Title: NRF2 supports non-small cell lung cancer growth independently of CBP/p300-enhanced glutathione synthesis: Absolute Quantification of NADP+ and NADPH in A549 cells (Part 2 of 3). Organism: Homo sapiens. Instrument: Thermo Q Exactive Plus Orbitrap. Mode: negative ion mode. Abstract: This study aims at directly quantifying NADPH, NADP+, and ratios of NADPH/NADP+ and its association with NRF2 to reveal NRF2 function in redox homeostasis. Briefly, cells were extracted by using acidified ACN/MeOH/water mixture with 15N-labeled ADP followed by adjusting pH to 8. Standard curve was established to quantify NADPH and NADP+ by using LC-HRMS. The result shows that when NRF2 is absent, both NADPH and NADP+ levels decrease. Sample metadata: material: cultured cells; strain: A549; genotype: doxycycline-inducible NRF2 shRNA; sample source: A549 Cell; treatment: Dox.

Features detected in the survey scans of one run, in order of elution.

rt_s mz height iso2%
54 301.002 6.8e4 -
54 426.962 6.8e5 -
54 540.971 2.3e5 -
54 184.088 8.4e4 -
54 480.287 6.8e4 -
54 458.967 4.3e5 -
54 172.081 3.9e5 -
54 524.939 3.1e5 -
54 225.100 1.7e5 -
54 368.977 1.6e5 -
54 254.091 1.5e5 -
54 141.193 1.2e5 -
54 337.237 1.0e5 -
54 434.948 1.0e5 -
54 176.039 7.0e4 -
54 242.166 6.8e4 -
55 140.988 8.5e4 -
55 444.992 8.8e4 -
55 246.981 8.4e5 -
55 141.031 3.9e5 -
55 156.997 2.3e5 -
55 325.184 1.5e5 -
55 428.961 7.6e4 -
55 614.929 7.2e4 -
55 396.983 9.6e5 -
55 548.958 1.6e5 -
55 420.973 1.3e5 -
55 337.975 1.2e5 -
55 287.987 1.1e5 -
55 480.986 9.2e4 -
55 471.296 6.8e4 -
56 172.095 2.7e5 -
56 224.120 1.2e5 -
56 240.998 9.2e4 -
56 158.072 8.6e4 -
56 154.037 8.4e4 -
56 458.909 7.7e4 -
56 89.025 1.7e6 -
56 235.182 4.9e5 -
56 172.096 4.4e5 -
56 223.032 3.5e5 -
56 584.953 2.0e5 -
56 510.923 1.0e5 -
56 178.985 8.3e4 -
56 336.972 1.1e6 -
56 218.964 2.1e5 -
56 516.951 1.0e5 -
56 297.153 9.8e4 -
56 600.927 8.2e4 -
56 339.200 8.0e4 -
56 233.924 7.4e4 -
56 598.954 7.0e4 -
57 152.003 2.7e5 -
57 159.993 1.3e5 -
57 494.962 9.5e4 -
57 460.965 9.0e4 -
57 546.974 9.0e4 -
57 362.948 8.1e4 -
57 428.920 6.8e4 -
57 208.096 9.1e5 -
57 268.117 7.7e5 -
57 442.936 3.0e5 -
57 278.929 2.9e5 -
57 82.954 1.4e5 -
57 330.943 1.3e5 -
57 350.120 1.3e5 -
57 290.099 1.1e5 -
57 217.017 9.3e4 -
57 172.082 4.0e5 -
57 126.997 1.4e5 -
58 184.088 1.1e5 -
58 561.994 7.1e4 -
58 284.091 1.2e5 -
58 262.955 7.4e5 -
58 294.961 4.2e5 -
58 269.120 1.3e5 -
58 682.928 8.6e4 -
58 274.132 8.2e4 -
58 276.943 7.4e4 -
58 296.959 7.0e4 -
59 314.980 1.0e6 -
59 360.933 3.2e5 -
59 518.980 1.2e5 -
59 540.913 1.1e5 -
59 256.966 1.1e5 -
59 622.916 1.0e5 -
59 280.945 7.4e4 -
59 84.952 6.9e4 -
59 62.986 6.7e4 -
59 201.026 9.4e5 -
59 254.968 5.7e5 -
59 196.984 5.3e5 -
59 254.961 1.7e5 -
59 129.976 1.1e5 -
59 63.993 1.1e5 -
59 145.077 1.1e5 -
59 444.951 1.1e5 -
59 209.099 9.9e4 -
59 501.982 8.7e4 -
59 352.946 8.6e4 -
59 316.978 8.3e4 -
59 378.962 7.9e4 -
59 182.046 7.1e4 -
59 146.966 4.5e5 -
59 143.991 2.5e5 -
59 384.951 1.5e5 -
59 174.089 1.2e5 -
59 482.928 9.4e4 -
59 398.982 9.2e4 -
59 474.941 8.0e4 -
59 84.991 8.0e4 -
59 181.029 7.7e4 -
59 436.976 1.5e5 -
59 494.947 1.1e5 -
59 212.120 6.9e4 -
60 141.013 1.9e6 -
60 196.037 6.0e5 -
60 197.029 4.3e5 -
60 158.995 2.8e5 -
60 235.084 2.6e5 -
60 169.012 1.2e5 -
60 224.993 1.1e5 -
60 281.249 1.1e5 -
60 254.101 1.0e5 -
60 404.240 7.9e4 -
60 187.107 2.0e5 -
60 177.023 1.2e5 -
60 435.276 1.0e5 -
60 315.983 1.2e5 -
60 199.171 1.1e5 -
60 196.033 1.1e5 -
60 475.307 1.0e5 -
60 216.989 1.0e5 -
60 90.972 8.3e4 -
60 220.065 7.3e4 -
60 280.011 6.9e4 -
60 346.917 6.6e4 -
61 219.007 4.6e5 -
61 374.992 3.2e5 -
61 219.000 3.1e5 -
61 449.292 2.0e5 -
61 527.324 2.0e5 -
61 539.323 1.6e5 -
61 467.302 8.4e4 -
61 242.166 8.0e4 -
61 318.922 7.3e4 -
61 99.007 1.6e6 -
61 135.971 9.1e5 -
61 136.937 3.6e5 -
61 121.030 2.7e5 -
61 117.056 2.6e5 -
61 523.328 2.0e5 -
61 170.119 1.9e5 -
61 82.030 1.6e5 -
61 569.334 1.5e5 -
61 175.996 1.4e5 -
61 277.036 1.1e5 -
61 477.287 1.1e5 -
61 551.324 9.9e4 -
61 525.344 9.9e4 -
61 61.020 9.5e4 -
61 283.264 1.2e6 -
61 90.028 7.5e5 -
61 94.981 7.1e5 -
61 226.135 3.9e5 -
61 421.002 2.8e5 -
61 173.958 2.7e5 -
61 217.012 2.6e5 -
61 541.340 2.6e5 -
61 148.008 2.5e5 -
61 176.043 2.4e5 -
61 214.145 2.2e5 -
61 553.340 2.1e5 -
61 103.040 1.7e5 -
61 315.112 1.7e5 -
61 433.297 1.6e5 -
61 203.023 1.5e5 -
61 461.292 1.3e5 -
61 583.350 1.3e5 -
61 253.075 1.3e5 -
61 227.202 1.2e5 -
61 494.302 1.2e5 -
61 253.021 1.1e5 -
61 293.002 1.1e5 -
61 377.222 1.1e5 -
61 567.355 1.1e5 -
61 555.319 1.0e5 -
61 211.065 9.3e4 -
61 400.925 9.3e4 -
61 557.334 8.7e4 -
61 274.060 8.2e4 -
61 272.090 7.5e4 -
61 236.166 7.3e4 -
61 463.307 7.0e4 -
61 259.112 6.8e4 -
61 555.356 6.8e4 -
62 160.062 2.1e5 -
62 286.974 1.6e5 -
62 168.103 1.5e5 -
62 412.958 1.1e5 -
62 343.224 1.1e5 -
62 300.107 8.8e4 -
62 169.087 8.2e4 -
62 514.303 7.9e4 -
62 493.318 7.5e4 -
62 202.054 7.1e4 -
62 565.339 7.1e4 -
62 233.979 7.0e4 -
62 599.346 6.9e4 -
62 156.945 3.1e5 -
62 76.970 2.7e5 -
62 198.104 2.4e5 -
62 303.006 1.8e5 -
62 141.042 9.2e4 -
62 293.176 8.3e4 -
62 222.000 7.1e4 -
62 232.979 6.4e5 -
62 301.096 5.2e5 -
62 284.268 2.2e5 -
62 248.939 1.2e5 -
62 138.988 1.0e5 -
62 157.054 8.3e4 -
63 255.233 1.2e6 -
63 125.098 9.1e5 -
63 174.002 4.6e5 -
63 96.977 3.8e5 -
63 142.124 1.9e5 -
63 302.948 1.8e5 -
63 219.107 1.5e5 -
63 236.919 8.7e4 -
63 78.966 6.9e4 -
63 524.313 6.7e4 -
63 130.051 5.9e5 -
63 220.945 2.9e5 -
63 338.999 2.3e5 -
63 228.151 2.0e5 -
63 183.993 2.0e5 -
63 276.145 1.9e5 -
63 105.046 1.8e5 -
63 173.108 1.7e5 -
63 354.973 9.8e4 -
63 292.042 9.4e4 -
63 158.072 8.5e4 -
63 265.996 7.6e4 -
63 418.996 7.4e4 -
63 189.041 7.2e4 -
63 132.982 5.5e5 -
63 87.009 4.3e5 -
63 262.990 4.3e5 -
63 264.971 3.3e5 -
63 213.056 3.3e5 -
63 204.971 3.0e5 -
63 268.182 2.7e5 -
63 221.002 1.9e5 -
63 176.929 1.7e5 -
63 382.968 1.6e5 -
63 131.062 1.6e5 -
63 256.996 1.5e5 -
63 113.022 1.5e5 -
63 236.976 1.4e5 -
63 318.979 1.3e5 -
63 335.034 1.3e5 -
63 321.018 8.0e4 -
63 288.990 7.6e4 -
63 235.018 7.1e4 -
63 322.968 7.0e4 -
63 137.967 7.0e4 -
63 99.007 1.4e6 -
63 170.073 4.3e5 -
63 148.991 9.0e4 -
63 241.146 8.6e4 -
63 144.066 8.3e4 -
63 250.992 7.9e4 -
63 294.981 6.8e4 -
64 320.971 1.3e5 -
64 129.046 7.5e4 -
64 307.985 7.0e4 -
64 336.888 6.9e4 -
64 253.031 5.5e5 -
64 201.038 4.6e5 -
64 150.018 1.7e5 -
64 275.013 9.1e4 -
64 240.049 8.4e4 -
64 180.926 8.3e4 -
64 290.986 7.9e4 -
64 234.981 6.9e4 -
64 262.929 6.7e4 -
64 215.138 5.9e5 -
64 262.120 4.3e5 -
64 129.017 3.1e5 -
64 285.994 9.7e4 -
64 411.020 8.8e4 -
64 378.956 8.6e4 -
64 406.986 8.4e4 -
64 322.930 7.5e4 -
64 232.020 6.8e4 -
65 187.002 5.8e5 -
65 210.039 4.0e5 -
65 211.020 1.9e5 -
65 269.005 1.5e5 -
65 226.012 1.0e5 -
65 280.945 8.8e4 -
65 254.885 7.6e4 -
65 374.969 6.8e4 -
65 172.081 5.3e5 -
65 121.944 1.2e5 -
65 298.950 9.3e4 -
65 186.993 8.2e4 -
65 240.965 7.1e4 -
65 164.954 6.7e4 -
65 119.947 3.2e5 -
65 156.965 2.3e5 -
65 222.937 1.5e5 -
65 233.924 1.4e5 -
65 292.892 1.4e5 -
65 68.996 1.4e5 -
65 372.939 1.1e5 -
65 268.901 1.1e5 -
65 240.908 8.1e4 -
65 286.025 7.9e4 -
65 201.117 7.2e4 -
65 358.962 6.6e4 -
66 157.012 1.0e6 -
66 284.991 9.8e5 -
66 247.014 9.2e5 -
66 232.925 8.3e5 -
66 141.013 8.0e5 -
66 280.979 3.8e5 -
66 286.912 3.5e5 -
66 196.037 2.8e5 -
66 238.968 2.3e5 -
66 329.017 2.1e5 -
66 254.942 1.8e5 -
66 276.959 1.6e5 -
66 66.018 1.6e5 -
66 288.909 1.6e5 -
66 238.911 1.6e5 -
66 336.945 1.5e5 -
66 282.937 1.4e5 -
66 235.954 1.3e5 -
66 292.966 1.3e5 -
66 362.982 1.2e5 -
66 213.013 9.5e4 -
66 83.963 9.4e4 -
66 268.960 9.4e4 -
66 196.023 8.9e4 -
66 438.968 8.5e4 -
66 320.914 7.6e4 -
66 102.957 8.4e5 -
66 173.086 7.7e5 -
66 96.922 6.3e5 -
66 198.976 5.0e5 -
66 172.082 4.5e5 -
66 174.095 4.0e5 -
66 221.012 2.4e5 -
66 356.965 2.3e5 -
66 296.952 2.2e5 -
66 162.957 2.0e5 -
66 300.965 1.9e5 -
66 282.976 1.4e5 -
66 228.986 1.1e5 -
66 290.936 1.1e5 -
66 272.908 9.0e4 -
66 274.905 8.9e4 -
66 348.966 7.4e4 -
66 100.023 7.0e4 -
66 334.918 6.8e4 -
66 312.927 6.7e4 -
66 358.923 6.6e4 -
66 274.962 4.5e5 -
66 132.947 3.7e5 -
66 150.948 2.1e5 -
66 232.998 2.0e5 -
66 224.953 1.1e5 -
66 172.986 1.1e5 -
66 352.978 9.7e4 -
66 214.867 9.6e4 -
66 360.977 7.8e4 -
66 172.074 7.1e4 -
66 214.924 7.0e4 -
66 224.966 6.9e4 -
66 214.950 6.8e4 -
67 146.983 1.2e6 29
67 194.989 2.9e5 -
67 266.963 2.3e5 -
67 200.973 1.5e5 -
67 239.015 1.4e5 -
67 134.944 1.4e5 -
67 74.962 1.1e5 -
67 332.921 8.9e4 -
67 258.931 8.5e4 -
67 158.962 7.1e4 -
67 296.927 6.9e4 -
67 112.986 1.6e6 -
67 71.014 4.2e5 -
67 256.934 1.6e5 -
67 244.072 1.3e5 -
67 342.949 1.2e5 -
67 312.901 9.4e4 -
67 274.879 8.9e4 -
